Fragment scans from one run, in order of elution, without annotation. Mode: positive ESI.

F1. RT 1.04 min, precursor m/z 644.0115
Strong (> 40 %): 644.008. Medium (10–40 %): 236.961, 256.124, 264.723, 443.957, 512.938, 518.013, 538.026, 602.017, 604.007, 607.187. Weak (≤ 10 %): 437.074, 497.847, 540.916.

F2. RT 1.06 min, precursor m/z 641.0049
Strong (> 40 %): 602.024. Medium (10–40 %): 164.071, 290.036, 315.106, 317.983, 372.874, 417.858, 438.926, 440.117, 484.825, 516.795, 603.026, 603.248, 641.000.

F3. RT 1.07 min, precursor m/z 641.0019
Strong (> 40 %): 602.016. Medium (10–40 %): 248.977, 280.972, 288.982, 300.980, 370.937, 510.922, 523.145, 539.989, 556.938, 602.094, 603.178, 617.866, 639.265.

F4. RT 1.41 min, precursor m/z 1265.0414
Strong (> 40 %): 644.014. Medium (10–40 %): 241.053, 265.082, 279.096, 528.865, 599.209, 622.041, 644.982, 645.335, 930.085, 961.178. Weak (≤ 10 %): 561.905, 587.813, 1118.651.

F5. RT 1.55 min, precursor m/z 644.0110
Strong (> 40 %): 602.026, 644.011. Medium (10–40 %): 267.953, 270.968, 303.020, 351.008, 477.000, 539.020, 564.141, 582.020, 583.041, 597.969, 603.036, 639.967.

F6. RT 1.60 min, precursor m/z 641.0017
Strong (> 40 %): 602.023. Medium (10–40 %): 309.939, 340.137, 450.175, 603.025, 619.949, 622.033. Weak (≤ 10 %): 187.057, 417.958, 519.998, 540.003, 582.039, 602.137, 609.356.

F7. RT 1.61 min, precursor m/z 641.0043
Strong (> 40 %): 602.018. Medium (10–40 %): 217.043, 386.842, 404.125, 526.942, 538.008, 562.003, 582.022, 603.026. Weak (≤ 10 %): 341.244, 377.975, 477.991, 478.824, 622.027.

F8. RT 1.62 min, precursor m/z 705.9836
Strong (> 40 %): 602.028, 644.010, 705.984. Medium (10–40 %): 247.097, 346.832, 390.053, 421.432, 518.006, 518.999, 554.062, 644.081, 662.204, 685.992, 704.165.

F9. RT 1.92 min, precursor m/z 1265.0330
Strong (> 40 %): 644.012. Medium (10–40 %): 714.802, 769.954. Weak (≤ 10 %): 393.745, 807.926, 942.111, 1000.166, 1000.807, 1008.739, 1072.633, 1120.770, 1156.261, 1191.718, 1201.132.

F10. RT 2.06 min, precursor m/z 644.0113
Strong (> 40 %): 602.031, 644.017. Medium (10–40 %): 255.002, 296.192, 303.975, 313.009, 313.923, 435.981, 518.009, 540.076, 562.007, 603.044, 639.969, 640.100.

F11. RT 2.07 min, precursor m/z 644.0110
Strong (> 40 %): 602.020, 644.014. Medium (10–40 %): 518.014, 582.013. Weak (≤ 10 %): 212.919, 247.932, 270.979, 356.942, 490.009, 542.027, 559.956, 583.017, 600.898, 641.000.

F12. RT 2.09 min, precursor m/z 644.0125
Strong (> 40 %): 644.008. Medium (10–40 %): 582.018, 601.926, 602.017, 603.045, 639.970. Weak (≤ 10 %): 310.980, 361.040, 391.969, 528.162, 534.884, 540.052, 583.045, 623.073.

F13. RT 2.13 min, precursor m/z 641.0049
Strong (> 40 %): 602.020. Medium (10–40 %): 455.402, 493.009, 518.007. Weak (≤ 10 %): 270.973, 274.946, 352.089, 434.668, 486.149, 495.055, 504.016, 540.007, 568.452, 637.992.

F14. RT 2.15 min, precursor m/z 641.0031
Strong (> 40 %): 602.018. Medium (10–40 %): 540.008, 603.021, 641.011. Weak (≤ 10 %): 123.937, 268.930, 336.975, 371.939, 371.976, 518.000, 520.031, 583.025, 583.271, 619.981.

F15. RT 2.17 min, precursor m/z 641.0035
Strong (> 40 %): 602.027. Medium (10–40 %): 524.764, 540.001, 582.032, 603.021, 617.950, 630.997, 640.995. Weak (≤ 10 %): 352.919, 353.959, 440.962, 516.119, 518.004, 598.065.

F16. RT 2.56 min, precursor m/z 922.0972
Strong (> 40 %): 301.072. Medium (10–40 %): 302.067. Weak (≤ 10 %): 208.059, 251.019, 279.169, 296.079, 298.125, 322.078, 323.059, 405.075, 564.196, 607.325, 609.143, 859.905.

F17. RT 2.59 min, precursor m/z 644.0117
Strong (> 40 %): 602.029. Medium (10–40 %): 121.064, 135.089, 156.018, 352.116, 455.987, 467.054, 538.009, 543.000, 572.184, 603.014, 603.957, 639.012, 640.000.

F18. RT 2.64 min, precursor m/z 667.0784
Strong (> 40 %): 622.026. Medium (10–40 %): 540.014, 623.034. Weak (≤ 10 %): 455.989, 476.006, 477.992.

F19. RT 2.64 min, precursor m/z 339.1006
Strong (> 40 %): 147.043. Medium (10–40 %): 96.061, 110.085, 147.081, 148.049, 162.101, 205.011, 218.989, 245.042, 247.080, 251.065, 256.259, 256.316, 286.871.

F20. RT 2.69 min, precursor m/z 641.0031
Strong (> 40 %): 602.024. Medium (10–40 %): 142.944, 309.051, 382.127, 464.508, 522.045, 600.226, 641.004. Weak (≤ 10 %): 209.085, 352.134, 383.177, 411.944, 433.142, 603.034.

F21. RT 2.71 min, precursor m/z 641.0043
Strong (> 40 %): 602.027. Medium (10–40 %): 318.024, 433.997. Weak (≤ 10 %): 243.143, 249.103, 265.002, 288.924, 308.925, 401.076, 438.914, 477.985, 495.046, 554.094, 582.021.

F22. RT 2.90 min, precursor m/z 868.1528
Strong (> 40 %): 644.015. Medium (10–40 %): 116.070, 301.005, 355.065, 412.019, 486.054, 580.584, 611.043, 622.942, 735.984. Weak (≤ 10 %): 313.008, 341.188, 385.057, 512.091.

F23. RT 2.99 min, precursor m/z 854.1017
Strong (> 40 %): 233.078. Medium (10–40 %): 234.089, 373.114, 439.165, 622.045, 623.028, 644.012. Weak (≤ 10 %): 317.110, 367.042, 435.140, 448.105, 510.029, 554.091, 663.107.

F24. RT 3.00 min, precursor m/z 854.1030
Strong (> 40 %): 233.078, 644.016. Medium (10–40 %): 152.018, 234.076, 291.077, 339.104, 388.170, 409.135, 424.096, 466.497, 496.118, 543.065, 602.025, 688.065.

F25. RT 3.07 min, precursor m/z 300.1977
Strong (> 40 %): 109.105, 173.017, 202.106, 257.007, 275.018, 284.995. Medium (10–40 %): 142.999, 163.110, 164.109, 166.084, 177.021, 223.027, 229.119, 252.057.

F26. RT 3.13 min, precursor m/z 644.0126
Strong (> 40 %): 602.018. Medium (10–40 %): 179.028, 303.128, 309.125, 317.061, 334.064, 364.993, 457.976, 538.009, 539.992, 577.963, 582.035, 603.068, 622.038.

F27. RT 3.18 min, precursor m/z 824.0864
Strong (> 40 %): 203.067, 644.010. Medium (10–40 %): 188.146, 220.038, 321.120, 374.951, 389.144, 414.017, 449.546, 496.155, 546.171, 551.887, 552.847, 821.500.

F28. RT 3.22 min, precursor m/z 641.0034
Strong (> 40 %): 602.016. Medium (10–40 %): 251.081, 304.171, 308.987, 315.141, 319.000, 330.993, 351.014, 366.177, 456.009, 463.062, 517.999, 538.008, 622.025.

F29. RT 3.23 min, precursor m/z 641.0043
Strong (> 40 %): 602.033, 603.023. Medium (10–40 %): 251.121, 346.014, 409.099, 418.234, 428.062, 440.073, 477.982, 510.719, 581.079, 582.025, 603.116, 622.030.

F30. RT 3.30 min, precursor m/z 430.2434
Strong (> 40 %): 159.066, 216.123. Medium (10–40 %): 115.037, 123.115, 217.127, 242.138, 430.239. Weak (≤ 10 %): 99.027, 99.042, 102.088, 159.114, 160.069, 216.213, 269.152.

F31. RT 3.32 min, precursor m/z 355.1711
Strong (> 40 %): 355.173. Medium (10–40 %): 147.117. Weak (≤ 10 %): 123.013, 161.097, 174.062, 197.133, 203.003, 203.057, 217.108, 228.232, 242.124, 245.049, 278.130, 321.208.

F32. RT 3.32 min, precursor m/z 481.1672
Strong (> 40 %): 481.171. Medium (10–40 %): 169.068, 175.118, 215.045, 228.052, 259.062, 281.116, 289.158, 291.055, 317.065, 414.068. Weak (≤ 10 %): 286.052, 366.081, 411.129.

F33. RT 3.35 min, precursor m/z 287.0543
Strong (> 40 %): 287.052. Medium (10–40 %): 123.115, 131.973, 135.079, 137.057, 156.007, 161.990, 162.881, 164.997, 175.086, 181.130, 185.100, 215.137, 225.019.

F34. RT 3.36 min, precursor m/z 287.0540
Strong (> 40 %): 137.057, 287.053. Medium (10–40 %): 110.974, 124.988, 149.092, 155.066, 179.073, 209.081, 209.110, 223.013, 232.067, 244.948, 256.129, 260.067.

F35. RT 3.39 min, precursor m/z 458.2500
Strong (> 40 %): 184.072. Medium (10–40 %): 165.086, 185.078, 202.075. Weak (≤ 10 %): 135.046, 136.081, 145.065, 159.117, 236.844, 259.192, 393.066, 426.232, 431.064, 455.196.

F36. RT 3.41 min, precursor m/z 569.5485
Strong (> 40 %): 355.011, 373.027, 391.036, 409.045, 490.015. Medium (10–40 %): 137.057, 231.034, 255.095, 317.057, 327.124, 374.025, 392.033, 567.287, 567.316.

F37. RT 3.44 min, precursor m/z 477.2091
Strong (> 40 %): 137.059, 175.074, 177.090, 189.092, 269.123, 285.104. Medium (10–40 %): 151.077, 193.060, 195.097, 203.074, 279.105, 317.073, 349.141, 367.153.

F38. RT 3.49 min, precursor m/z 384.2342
Strong (> 40 %): 183.148, 205.130. Medium (10–40 %): 156.135, 178.121, 184.148. Weak (≤ 10 %): 121.095, 136.037, 156.091, 176.115, 203.091, 219.133, 223.046, 263.126, 365.227.

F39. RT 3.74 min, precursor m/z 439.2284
Strong (> 40 %): 439.228. Medium (10–40 %): 158.049, 177.054, 234.079, 259.007, 267.053, 267.134, 269.134, 280.044, 293.952, 307.090, 357.093, 363.208, 369.189.

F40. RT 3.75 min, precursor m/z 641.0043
Strong (> 40 %): 602.023. Medium (10–40 %): 181.085, 207.127, 301.080, 308.139, 314.092, 341.676, 356.048, 383.009, 406.667, 415.237, 540.013, 581.993, 603.027.

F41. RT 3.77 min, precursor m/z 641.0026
Strong (> 40 %): 602.026. Medium (10–40 %): 207.051, 249.102, 286.339, 300.981, 309.066, 339.044, 374.096, 418.105, 427.050, 436.097, 451.182, 513.089, 639.237.

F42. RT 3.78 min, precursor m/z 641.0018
Strong (> 40 %): 602.020. Medium (10–40 %): 191.072, 287.005, 351.056, 449.193, 453.164, 466.007, 470.112, 518.000, 519.982, 540.030, 582.015, 603.022, 640.999.

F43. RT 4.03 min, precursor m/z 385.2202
Strong (> 40 %): 385.216. Medium (10–40 %): 99.042, 117.955, 131.085, 147.117, 161.040, 171.027, 186.105, 283.168, 317.168, 340.107, 354.183, 360.251, 383.292.

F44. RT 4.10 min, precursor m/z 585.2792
Strong (> 40 %): 184.075, 204.100, 292.204, 438.236. Medium (10–40 %): 147.043, 420.223, 421.245, 439.239, 558.035. Weak (≤ 10 %): 105.110, 122.065, 147.019, 147.089, 148.045.

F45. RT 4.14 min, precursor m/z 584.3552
Strong (> 40 %): 184.072. Medium (10–40 %): 197.119, 258.112, 282.105, 542.316, 558.026. Weak (≤ 10 %): 104.102, 106.050, 125.000, 177.109, 234.069, 507.218, 551.173, 584.349.

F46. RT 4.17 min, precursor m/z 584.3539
Strong (> 40 %): 184.073, 558.013. Medium (10–40 %): 104.142, 147.044, 217.117, 252.097, 267.004, 271.048, 292.206, 329.948, 337.069, 393.081, 410.059, 475.999.

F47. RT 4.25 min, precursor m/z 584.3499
Strong (> 40 %): 184.072. Medium (10–40 %): 222.112, 293.173, 351.968, 558.017. Weak (≤ 10 %): 139.998, 151.043, 185.076, 237.077, 308.092, 310.052, 333.116, 362.159, 457.007.

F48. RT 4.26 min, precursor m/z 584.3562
Strong (> 40 %): 184.073. Medium (10–40 %): 99.988, 105.074, 148.047, 175.120, 177.095, 216.126, 223.046, 246.120, 256.117, 267.063, 301.099, 306.130, 558.014.

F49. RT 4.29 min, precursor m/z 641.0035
Strong (> 40 %): 147.042, 148.044, 602.016, 641.002. Medium (10–40 %): 216.148, 309.092, 323.160, 333.153, 443.234, 480.050, 481.079, 507.065, 597.759, 619.973.

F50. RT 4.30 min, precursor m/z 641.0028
Strong (> 40 %): 147.043, 602.022. Medium (10–40 %): 107.081, 273.054, 285.193, 288.054, 320.136, 412.670, 432.015, 440.132, 470.154, 588.601, 637.341, 639.364.

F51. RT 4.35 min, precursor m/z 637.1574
Strong (> 40 %): 147.044, 287.052. Medium (10–40 %): 129.045, 148.046, 149.129, 188.097, 248.917, 345.222, 355.116, 449.249, 539.162, 548.173, 594.343, 602.022.

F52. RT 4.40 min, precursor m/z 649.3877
Strong (> 40 %): 487.342. Medium (10–40 %): 98.060, 143.069, 146.095, 177.115, 209.118, 221.138, 236.072, 280.091, 283.175, 371.235, 487.288, 488.335, 614.651.

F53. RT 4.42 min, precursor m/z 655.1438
Strong (> 40 %): 133.086, 177.113. Medium (10–40 %): 118.094, 172.042, 192.032, 196.085, 301.063, 450.177, 503.302, 531.039, 567.299, 620.719, 622.350, 626.233.

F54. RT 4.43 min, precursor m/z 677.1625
Strong (> 40 %): 133.084, 177.107. Medium (10–40 %): 113.058, 151.069, 155.100, 205.038, 219.129, 221.150, 236.073, 294.828, 367.158, 368.126, 369.731, 459.342.

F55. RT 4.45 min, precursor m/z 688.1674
Strong (> 40 %): 133.087, 146.095, 166.091, 177.111, 270.109. Medium (10–40 %): 184.903, 210.117, 221.141, 232.128, 265.139, 306.141, 375.206, 459.292, 623.043.

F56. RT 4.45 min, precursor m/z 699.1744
Strong (> 40 %): 133.084, 177.112. Medium (10–40 %): 102.069, 124.077, 134.087, 146.091, 178.113, 183.086, 243.213, 253.155, 265.161, 287.147, 328.063, 594.069.

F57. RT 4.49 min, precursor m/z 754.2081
Strong (> 40 %): 133.084, 177.109. Medium (10–40 %): 117.091, 146.090, 155.099, 166.089, 168.110, 222.141, 236.126, 243.119, 249.115, 481.263, 622.038, 643.997.

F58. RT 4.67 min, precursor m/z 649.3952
Strong (> 40 %): 133.084. Medium (10–40 %): 102.066, 113.059, 124.080, 159.104, 175.094, 221.137, 290.211, 304.077, 305.069, 337.139, 445.652, 469.326, 622.040.

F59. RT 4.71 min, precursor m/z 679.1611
Strong (> 40 %): 147.044. Medium (10–40 %): 127.038, 148.044, 287.054. Weak (≤ 10 %): 125.094, 147.092, 324.993, 358.190, 399.065, 449.436, 454.338, 508.133, 617.397, 657.351.

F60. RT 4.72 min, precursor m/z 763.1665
Strong (> 40 %): 477.122, 763.164. Medium (10–40 %): 115.073, 147.047, 231.131, 239.050, 313.068, 383.062, 468.184, 488.967, 589.778, 591.166, 677.967, 705.990.

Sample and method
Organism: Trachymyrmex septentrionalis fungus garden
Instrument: maXis
Method: C18 UHPLC, maXis Q-TOF ESI
Material: fungus garden
Extract: DCM:MeOH 2:1
Dataset: 20180213 NSF FGA metadata MassIVE
